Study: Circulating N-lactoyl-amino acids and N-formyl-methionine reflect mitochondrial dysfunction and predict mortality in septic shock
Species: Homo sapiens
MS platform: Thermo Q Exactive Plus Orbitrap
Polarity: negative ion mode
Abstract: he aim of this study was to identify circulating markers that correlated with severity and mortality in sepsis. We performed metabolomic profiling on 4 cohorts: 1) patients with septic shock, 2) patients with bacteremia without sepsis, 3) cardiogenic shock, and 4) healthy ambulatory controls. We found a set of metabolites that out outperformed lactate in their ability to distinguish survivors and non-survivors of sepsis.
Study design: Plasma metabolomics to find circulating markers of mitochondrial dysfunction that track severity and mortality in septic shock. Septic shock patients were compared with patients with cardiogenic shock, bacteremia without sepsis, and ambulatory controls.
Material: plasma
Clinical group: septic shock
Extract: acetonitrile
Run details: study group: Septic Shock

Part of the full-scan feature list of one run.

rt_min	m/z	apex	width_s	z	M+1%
5.05	353.157	3.4e5	6	-	-
5.05	173.093	3.3e5	6	-	-
5.05	185.066	3.0e5	15	-	-
5.05	310.114	3.0e5	7	-	-
5.05	125.004	2.6e5	8	-	-
5.05	302.155	2.3e5	6	-	-
5.05	172.098	2.0e5	9	-	-
5.05	115.053	1.6e5	6	-	-
5.05	225.054	1.4e5	15	-	-
5.05	293.176	1.4e5	19	-	-
5.05	283.068	1.4e5	6	-	-
5.05	108.030	9.0e4	12	-	-
5.07	222.047	8.0e5	10	-	-
5.07	241.093	7.6e5	6	-	-
5.07	272.098	5.8e5	12	-	-
5.07	185.057	5.7e5	5	-	-
5.07	275.108	3.9e5	12	-	-
5.07	375.141	2.7e5	8	-	-
5.07	336.657	2.7e5	7	-	-
5.07	335.649	1.5e5	8	-	-
5.07	253.081	1.5e5	5	-	-
5.07	362.146	1.3e5	6	-	-
5.07	209.067	7.3e4	9	-	-
5.09	624.339	7.8e5	5	1	39
5.09	259.013	7.4e5	6	-	-
5.09	497.749	6.8e5	5	-	-
5.09	370.181	6.6e5	8	-	-
5.09	269.088	6.5e5	12	-	-
5.09	225.062	6.0e5	13	-	-
5.09	248.072	5.3e5	17	-	-
5.09	410.182	4.8e5	7	-	-
5.09	89.027	4.5e5	10	-	-
5.09	394.135	4.2e5	10	-	-
5.09	321.080	3.3e5	15	-	-
5.09	278.118	3.3e5	12	-	-
5.09	92.038	2.8e5	9	-	-
5.09	407.096	2.7e5	13	-	-
5.09	343.647	2.6e5	5	-	-
5.09	264.072	2.5e5	10	-	-
5.09	185.160	1.8e5	13	-	-
5.09	160.025	1.4e5	7	-	-
5.09	413.116	1.1e5	12	-	-
5.09	119.029	1.1e5	8	-	-
5.09	328.107	1.0e5	7	-	-
5.09	176.056	9.7e4	8	-	-
5.11	368.109	9.2e5	16	-	-
5.11	191.056	8.5e5	5	-	-
5.11	312.094	7.2e5	6	-	-
5.11	437.696	5.9e5	6	-	-
5.11	145.062	5.5e5	7	-	-
5.11	318.114	5.3e5	7	-	-
5.11	133.051	4.6e5	5	-	-
5.11	237.091	3.6e5	12	-	-
5.11	325.125	3.1e5	5	-	-
5.11	259.077	3.1e5	14	-	-
5.11	121.039	3.0e5	10	-	-
5.11	485.167	2.7e5	6	-	-
5.11	401.076	2.6e5	13	-	-
5.11	404.205	2.5e5	5	-	-
5.11	89.016	2.5e5	9	-	-
5.11	270.092	2.3e5	7	-	-
5.11	181.018	2.2e5	8	-	-
5.11	89.021	1.7e5	16	-	-
5.11	313.115	1.6e5	8	-	-
5.11	86.025	1.5e5	36	-	-
5.11	389.086	1.5e5	12	-	-
5.11	235.020	1.3e5	8	-	-
5.11	199.007	1.2e5	7	-	-
5.11	111.009	1.1e5	6	-	-
5.11	117.929	1.1e5	9	-	-
5.11	277.087	1.1e5	13	-	-
5.11	130.041	1.1e5	8	-	-
5.11	213.124	1.0e5	7	-	-
5.13	434.686	9.6e5	6	2	47
5.13	348.143	9.3e5	6	-	-
5.13	179.094	8.9e5	6	-	-
5.13	216.099	8.8e5	5	-	-
5.13	193.072	5.3e5	5	-	-
5.13	266.140	4.4e5	6	-	-
5.13	222.150	3.9e5	6	-	-
5.13	162.059	3.9e5	6	-	-
5.13	112.985	2.8e5	9	-	-
5.13	109.041	2.7e5	14	-	-
5.13	314.092	2.4e5	9	-	-
5.13	163.025	2.0e5	17	-	-
5.13	91.004	1.8e5	10	-	-
5.13	179.069	1.7e5	10	-	-
5.13	244.076	1.5e5	6	-	-
5.15	131.046	7.4e5	3	-	-
5.15	317.130	6.9e5	6	-	-
5.15	88.041	5.4e5	5	-	-
5.15	329.109	2.6e5	9	-	-
5.15	153.059	2.4e5	14	-	-
5.15	113.021	2.2e5	10	-	-
5.15	179.038	1.8e5	59	-	-
5.15	541.265	1.3e5	5	-	-
5.15	552.192	1.2e5	14	-	-
5.17	99.009	9.2e5	12	-	-
5.17	319.115	9.2e5	6	-	-
5.17	219.064	8.4e5	6	-	-
5.17	153.092	7.2e5	10	-	-
5.17	115.040	6.8e5	13	-	-
5.17	159.077	5.7e5	6	-	-
5.17	102.046	5.6e5	10	-	-
5.17	325.135	5.5e5	6	-	-
5.17	231.082	5.3e5	13	-	-
5.17	261.059	4.6e5	13	-	-
5.17	156.027	4.5e5	12	-	-
5.17	316.116	4.4e5	3	-	-
5.17	377.146	4.3e5	6	-	-
5.17	113.020	4.2e5	10	-	-
5.17	171.066	3.9e5	7	-	-
5.17	135.048	3.8e5	13	-	-
5.17	370.157	3.7e5	12	-	-
5.17	110.045	3.4e5	10	-	-
5.17	267.079	3.3e5	12	-	-
5.17	467.156	2.9e5	13	2	56
5.17	327.100	2.2e5	15	-	-
5.17	169.070	2.2e5	12	-	-
5.17	91.059	2.0e5	8	-	-
5.17	86.052	2.0e5	12	-	-
5.17	201.038	2.0e5	15	-	-
5.17	186.077	1.9e5	14	-	-
5.17	107.042	1.8e5	9	-	-
5.17	382.183	1.5e5	7	-	-
5.17	99.028	1.4e5	9	-	-
5.17	110.025	1.3e5	15	-	-
5.17	114.992	1.2e5	8	-	-
5.17	113.036	1.1e5	9	-	-
5.17	289.124	8.5e4	12	-	-
5.19	104.035	8.8e5	12	-	-
5.19	244.094	8.6e5	12	-	-
5.19	122.045	8.6e5	10	-	-
5.19	425.142	7.9e5	5	-	-
5.19	153.017	7.2e5	14	-	-
5.19	97.030	7.2e5	13	-	-
5.19	364.137	6.2e5	12	-	-
5.19	76.040	6.1e5	13	-	-
5.19	107.035	5.4e5	10	-	-
5.19	112.017	4.5e5	10	-	-
5.19	99.045	4.5e5	13	-	-
5.19	81.035	4.4e5	10	-	-
5.19	120.057	4.1e5	12	-	-
5.19	77.016	4.1e5	13	-	-
5.19	368.049	4.0e5	3	-	-
5.19	117.033	3.6e5	14	-	-
5.19	227.079	3.5e5	10	-	-
5.19	282.084	3.4e5	6	-	-
5.19	412.039	3.4e5	3	-	-
5.19	113.028	3.4e5	13	-	-
5.19	94.039	3.3e5	13	-	-
5.19	567.318	3.3e5	7	-	-
5.19	152.056	3.2e5	12	-	-
5.19	171.041	3.1e5	5	-	-
5.19	173.987	2.3e5	6	-	-
5.19	193.035	2.2e5	22	-	-
5.19	84.009	2.2e5	14	-	-
5.19	207.051	2.2e5	14	-	-
5.19	311.099	2.2e5	5	-	-
5.19	204.051	2.0e5	10	-	-
5.19	271.067	1.7e5	14	-	-
5.19	96.009	1.6e5	81	-	-
5.19	335.129	1.6e5	8	-	-
5.19	205.052	1.5e5	9	-	-
5.19	113.065	1.5e5	10	-	-
5.19	413.620	1.4e5	9	-	-
5.19	283.103	1.3e5	9	-	-
5.19	171.027	1.2e5	14	-	-
5.19	135.890	1.2e5	5	-	-
5.19	134.179	9.6e4	6	-	-
5.19	178.072	9.5e4	7	-	-
5.19	309.132	9.2e4	8	-	-
5.21	282.119	6.2e5	5	-	-
5.21	215.067	6.2e5	6	-	-
5.21	378.151	5.4e5	14	-	-
5.21	288.140	4.3e5	6	-	-
5.21	127.001	3.3e5	14	-	-
5.21	252.074	3.2e5	5	-	-
5.21	112.986	3.0e5	5	-	-
5.21	113.030	2.8e5	7	-	-
5.21	547.169	2.5e5	15	-	-
5.21	369.110	2.4e5	13	-	-
5.21	120.045	2.3e5	12	-	-
5.21	183.061	2.2e5	12	-	-
5.21	133.014	1.8e5	22	-	-
5.21	128.005	1.8e5	13	-	-
5.21	147.030	1.8e5	16	-	-
5.21	126.020	1.6e5	11	-	-
5.21	303.112	1.5e5	13	-	-
5.21	104.044	1.1e5	15	-	-
5.23	223.020	6.5e5	7	-	-
5.23	253.057	4.7e5	13	-	-
5.23	553.189	4.0e5	15	-	-
5.23	217.108	3.7e5	6	-	-
5.23	204.088	2.8e5	5	-	-
5.23	559.209	2.4e5	15	-	-
5.23	162.041	2.0e5	12	-	-
5.23	371.126	1.4e5	15	-	-
5.23	181.009	1.3e5	20	-	-
5.23	610.281	1.2e5	8	-	-
